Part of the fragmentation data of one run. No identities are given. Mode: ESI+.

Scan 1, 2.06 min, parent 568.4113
184.0728 10.6 / 492.3469 6.3 / 510.3572 100.0 / 568.4089 18.2

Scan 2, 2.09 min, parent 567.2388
59.0625 12.6 / 403.2849 1.7 / 447.2771 7.6 / 465.2918 1.0 / 507.2400 0.7 / 507.2907 1.8 / 507.3243 0.7 / 508.2662 1.6 / 509.3570 1.0 / 509.3806 1.5 / 525.2264 1.0 / 526.2426 10.8 / 549.3096 0.6 / 567.2422 100.0

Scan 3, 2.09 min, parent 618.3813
88.1127 35.3 / 531.2773 3.8 / 618.3808 100.0

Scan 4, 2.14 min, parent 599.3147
69.0456 8.1 / 119.0842 9.2 / 133.0663 2.7 / 219.1743 11.1 / 263.1266 4.3 / 307.1189 3.3 / 397.2006 6.9 / 411.1817 3.5 / 470.2285 7.0 / 531.2741 56.2 / 599.3091 100.0

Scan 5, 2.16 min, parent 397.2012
69.0362 2.1 / 105.0775 2.0 / 119.0846 45.1 / 133.0654 5.4 / 135.0789 5.8 / 145.1036 2.3 / 196.1235 4.5 / 197.1291 5.8 / 198.1280 3.7 / 199.1178 3.0 / 207.0992 2.3 / 231.0770 3.0 / 263.1262 10.6 / 288.2336 2.0 / 296.2010 5.9 / 324.3274 2.0 / 335.2984 2.2 / 352.3172 4.1 / 380.2950 5.9 / 380.3314 2.9 / 380.3563 1.9 / 397.2023 100.0

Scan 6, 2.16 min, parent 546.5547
146.9811 23.7 / 341.3058 33.6 / 487.2805 100.0

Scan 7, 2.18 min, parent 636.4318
184.0717 100.0 / 554.2610 67.5 / 595.1931 13.2 / 595.2328 4.7

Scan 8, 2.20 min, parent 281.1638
149.0228 55.0 / 150.0256 83.3 / 151.0276 100.0 / 206.0892 5.6 / 207.0894 14.5 / 281.1645 30.1

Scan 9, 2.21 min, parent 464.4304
88.1127 56.0 / 171.1372 99.0 / 282.0461 5.2 / 292.3016 41.6 / 310.3151 21.9 / 390.2790 8.2 / 404.1853 10.0 / 429.3411 4.3 / 431.0940 4.3 / 446.3005 14.3 / 447.3157 7.5 / 464.4332 100.0

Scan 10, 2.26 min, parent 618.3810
88.1124 20.3 / 531.2876 1.4 / 558.4497 1.9 / 559.1735 3.1 / 618.3826 100.0

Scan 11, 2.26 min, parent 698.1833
515.3778 7.1 / 521.1415 10.4 / 594.1707 15.2 / 638.1607 100.0 / 656.1742 12.9 / 698.1816 67.8

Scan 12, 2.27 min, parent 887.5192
399.3076 100.0 / 546.3524 4.1 / 846.6326 13.2

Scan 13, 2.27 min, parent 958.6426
428.3744 100.0 / 546.3560 6.6 / 958.6512 36.7

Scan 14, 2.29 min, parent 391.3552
59.0610 20.4 / 149.0219 100.0 / 167.0329 15.3 / 279.1606 7.3 / 391.3523 47.3

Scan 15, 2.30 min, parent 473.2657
59.0609 13.7 / 295.1864 0.6 / 301.1311 0.6 / 354.2324 0.7 / 355.2732 1.1 / 455.3670 0.6 / 473.2636 100.0

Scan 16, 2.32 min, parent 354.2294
295.1967 100.0 / 354.2309 16.5

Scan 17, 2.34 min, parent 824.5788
465.2339 15.1 / 487.2786 9.1 / 546.3544 60.9 / 568.3341 7.0 / 824.5789 100.0

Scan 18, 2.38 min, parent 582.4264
184.0732 10.7 / 506.3637 9.6 / 524.3734 100.0 / 582.4286 13.3

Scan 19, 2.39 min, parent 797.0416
184.0710 4.2 / 487.2816 13.7 / 524.3735 70.0 / 525.3741 4.2 / 546.3555 100.0 / 547.3571 4.2 / 797.0446 15.6

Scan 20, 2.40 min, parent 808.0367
487.2805 16.5 / 546.3553 100.0 / 547.3560 6.6 / 808.0373 26.7

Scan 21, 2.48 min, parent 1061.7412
487.2794 2.6 / 524.3704 3.6 / 530.3834 6.0 / 546.3543 33.6 / 547.3598 4.6 / 1050.7522 1.4 / 1052.7504 1.5 / 1053.7504 35.7 / 1054.7549 5.8 / 1061.7371 100.0

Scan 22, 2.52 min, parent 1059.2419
104.1100 8.3 / 487.2896 12.0 / 524.3712 70.1 / 525.3677 24.8 / 525.3923 9.3 / 546.3564 100.0 / 547.3344 12.7 / 547.3545 22.2 / 547.3918 15.8 / 550.3726 9.5 / 769.4785 18.8 / 918.4009 4.9 / 997.6163 10.3 / 999.6323 10.3 / 1027.7058 7.8 / 1029.1248 10.4 / 1047.6869 5.3 / 1047.7109 26.3 / 1047.7500 71.0 / 1048.7352 86.9 / 1048.7795 20.2 / 1049.6898 7.9

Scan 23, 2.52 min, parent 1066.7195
430.3894 81.5 / 524.3679 5.5 / 546.3455 5.7 / 546.3638 5.9 / 547.3661 4.3 / 1006.6486 5.0 / 1006.6787 6.2 / 1006.7229 4.6 / 1043.6326 5.4 / 1063.2114 3.8 / 1066.7052 100.0

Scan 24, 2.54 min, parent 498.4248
89.0596 3.7 / 90.0640 1.4 / 91.0641 0.9 / 133.0858 5.2 / 134.0889 2.2 / 177.1117 1.8 / 178.1143 2.0 / 179.1167 1.3 / 283.1747 9.3 / 284.1786 15.5 / 285.1798 18.6 / 347.2248 0.9 / 372.9680 0.9 / 463.4186 1.1 / 480.3925 1.1 / 481.4026 13.5 / 498.4294 100.0

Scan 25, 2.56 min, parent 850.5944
184.0761 3.7 / 197.1261 3.7 / 214.1193 2.7 / 214.1517 4.6 / 214.2526 1.5 / 465.2253 7.3 / 465.2443 3.8 / 487.2794 5.9 / 546.3566 36.7 / 547.3607 2.3 / 568.3414 3.0 / 572.3758 2.1 / 637.2934 1.8 / 659.2898 23.4 / 660.2822 2.2 / 660.3101 2.4 / 763.3092 2.2 / 790.4806 3.8 / 790.5399 1.6 / 791.4491 5.1 / 791.4807 2.8 / 850.5904 100.0

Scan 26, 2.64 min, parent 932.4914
581.2437 9.6 / 637.3085 100.0 / 654.3348 64.7 / 932.4891 22.3

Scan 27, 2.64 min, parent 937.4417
301.1407 40.7 / 659.2908 100.0 / 937.4468 100.0

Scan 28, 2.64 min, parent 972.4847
581.2454 13.6 / 637.3070 100.0 / 638.3124 17.8 / 654.3341 46.4 / 655.3345 5.6 / 972.4860 33.9

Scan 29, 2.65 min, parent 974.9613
581.2433 12.1 / 637.3095 100.0 / 638.3113 18.1 / 639.3155 4.9 / 654.3314 26.5 / 659.2917 68.8 / 660.2972 8.8 / 966.4541 4.1 / 974.9658 79.9

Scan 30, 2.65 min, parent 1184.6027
397.2015 6.2 / 531.2756 100.0 / 548.3025 17.0 / 637.3073 4.9 / 1184.6073 43.0

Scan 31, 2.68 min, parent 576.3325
119.0836 30.6 / 133.0651 6.3 / 184.0717 9.5 / 263.1280 9.1 / 397.2007 14.5 / 411.1843 6.6 / 531.2775 100.0 / 558.3912 4.8 / 576.3358 87.3

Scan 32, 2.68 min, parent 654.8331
337.0245 6.5 / 393.0869 6.2 / 469.1189 4.0 / 525.1821 18.6 / 526.1860 7.3 / 581.2448 59.0 / 582.2489 29.2 / 637.3077 100.0 / 638.3120 94.1

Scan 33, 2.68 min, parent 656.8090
525.1836 6.9 / 527.1907 8.8 / 581.2458 32.1 / 582.2405 11.8 / 583.2510 38.0 / 584.2527 8.2 / 637.3074 100.0 / 638.3119 6.6 / 639.3148 99.3 / 640.3162 30.0 / 654.3352 16.1 / 656.8120 35.0

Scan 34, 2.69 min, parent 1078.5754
397.2002 5.1 / 531.2766 100.0 / 548.3015 12.5 / 1078.5763 61.9

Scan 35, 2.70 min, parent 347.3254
69.0454 9.3 / 69.0506 9.3 / 89.0529 7.0 / 89.0636 23.8 / 98.9865 37.0 / 116.1198 4.0 / 133.0834 21.5 / 151.0929 100.0 / 174.1240 14.7 / 302.9775 6.5 / 329.9949 13.5 / 330.0115 37.2

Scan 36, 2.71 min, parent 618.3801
88.0761 1.2 / 88.1118 25.6 / 119.0843 1.4 / 531.2742 8.6 / 558.1637 1.5 / 559.1613 2.9 / 559.1838 2.0 / 618.3763 100.0

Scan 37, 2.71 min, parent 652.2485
184.0719 29.5 / 635.2940 100.0

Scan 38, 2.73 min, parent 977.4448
659.2876 83.3 / 660.2924 10.9 / 977.4407 100.0

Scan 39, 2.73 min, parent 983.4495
347.1788 8.9 / 453.1694 23.9 / 553.2571 12.3 / 581.2336 4.9 / 582.2303 6.9 / 637.3041 100.0 / 638.3083 57.7 / 638.3514 7.2 / 654.3074 7.7 / 654.3406 34.0 / 655.3229 12.7 / 655.3484 13.6 / 659.2753 9.5 / 659.2920 17.9 / 659.3137 7.4 / 660.2863 14.4 / 661.2983 5.3 / 675.2297 14.0 / 675.2646 70.1 / 675.3269 7.1 / 676.2534 26.8 / 676.2778 44.0 / 677.2673 7.4 / 843.9162 4.8 / 923.1272 7.5 / 939.4288 6.3 / 947.5421 5.0 / 966.5021 6.4

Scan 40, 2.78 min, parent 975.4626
104.1121 2.8 / 379.2850 2.9 / 531.2753 2.4 / 532.2482 2.9 / 553.2455 2.9 / 561.3871 7.9 / 617.1808 3.2 / 618.1865 6.0 / 619.1672 6.2 / 619.3007 3.9 / 637.3082 40.9 / 638.3128 28.1 / 639.3144 4.0 / 654.3128 8.4 / 654.3414 4.2 / 654.3585 5.4 / 655.3290 4.1 / 655.3571 5.1 / 659.2892 45.4 / 660.2784 7.4 / 660.3023 11.5 / 697.3832 3.5 / 913.3604 3.7 / 913.3838 2.7 / 915.4222 6.6 / 945.3654 3.8 / 966.9520 3.6 / 975.4614 100.0

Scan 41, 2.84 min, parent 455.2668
321.2090 100.0 / 395.2481 16.1 / 414.2671 5.4 / 455.2697 61.2

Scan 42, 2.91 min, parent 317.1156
59.0627 1.9 / 83.0873 1.1 / 88.1136 1.5 / 98.9702 2.5 / 102.0927 0.8 / 128.9532 3.7 / 156.0645 1.5 / 256.9401 2.0 / 256.9613 13.3 / 256.9802 4.0 / 257.2502 0.7 / 257.9616 4.0 / 258.2563 2.0 / 264.2388 2.7 / 276.2851 5.1 / 287.1558 2.8 / 300.1307 3.6 / 300.1663 2.1 / 317.1155 100.0

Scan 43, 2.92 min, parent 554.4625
133.0865 4.1 / 207.0322 4.8 / 223.0632 18.8 / 266.9980 13.8 / 281.0519 14.9 / 327.2016 11.0 / 355.0698 52.9 / 371.0990 85.3 / 372.1046 5.9 / 419.1819 6.0 / 420.1890 13.9 / 519.1415 5.7 / 537.1537 6.7 / 537.4376 30.4 / 554.4647 100.0

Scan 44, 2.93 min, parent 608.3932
133.0862 0.9 / 177.1193 1.1 / 184.0730 17.2 / 205.0848 1.6 / 279.1570 1.0 / 301.1351 1.5 / 309.2785 14.2 / 313.1478 6.3 / 425.3032 0.7 / 504.2884 0.8 / 540.2673 0.8 / 591.3474 2.6 / 591.4507 4.0 / 591.4878 1.2 / 606.4667 0.7 / 608.3992 100.0

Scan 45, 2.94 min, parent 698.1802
521.1437 9.8 / 594.1698 15.7 / 638.1639 100.0 / 638.3073 5.2 / 656.1714 13.5 / 698.1860 60.6

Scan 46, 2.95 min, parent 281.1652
121.0281 4.0 / 149.0221 52.7 / 150.0254 90.8 / 151.0270 100.0 / 205.0857 4.5 / 206.0880 7.3 / 207.0898 19.1 / 281.1645 27.9

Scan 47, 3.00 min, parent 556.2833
159.0795 14.6 / 355.0702 5.7 / 356.0717 4.0 / 357.0676 14.7 / 371.0986 7.6 / 372.1067 5.9 / 373.1000 24.0 / 483.1959 9.5 / 539.2596 100.0 / 556.2781 20.0

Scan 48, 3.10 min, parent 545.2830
183.0411 9.3 / 229.0023 26.3 / 379.1096 9.8 / 435.1689 100.0 / 545.2825 49.7

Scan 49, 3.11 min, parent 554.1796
184.0714 11.1 / 207.0331 8.0 / 223.0622 27.9 / 266.9996 17.3 / 281.0536 18.5 / 297.0798 5.9 / 355.0709 64.0 / 371.1019 100.0 / 419.1826 6.8 / 420.1933 12.2 / 519.1433 13.8 / 537.1512 10.0 / 554.1741 23.9

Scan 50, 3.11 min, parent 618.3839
88.1118 31.3 / 119.0833 1.5 / 161.1325 1.3 / 307.1073 1.4 / 397.2018 1.3 / 498.1606 1.8 / 500.1646 1.4 / 531.2752 8.0 / 545.2775 1.7 / 559.1697 13.7 / 601.3047 1.8 / 601.3724 2.1 / 618.3777 100.0

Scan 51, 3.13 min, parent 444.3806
59.0630 21.7 / 88.1101 6.3 / 89.1127 4.6 / 102.1290 3.7 / 139.1084 4.3 / 166.0906 7.0 / 185.1148 21.0 / 189.1234 6.7 / 309.2043 8.5 / 309.2219 2.1 / 310.2115 32.8 / 311.2081 30.0 / 324.2383 19.7 / 359.0487 9.2 / 367.2641 45.9 / 427.2737 2.5 / 427.3855 26.3 / 427.3947 5.0 / 444.3763 100.0

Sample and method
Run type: pooled QC
Study: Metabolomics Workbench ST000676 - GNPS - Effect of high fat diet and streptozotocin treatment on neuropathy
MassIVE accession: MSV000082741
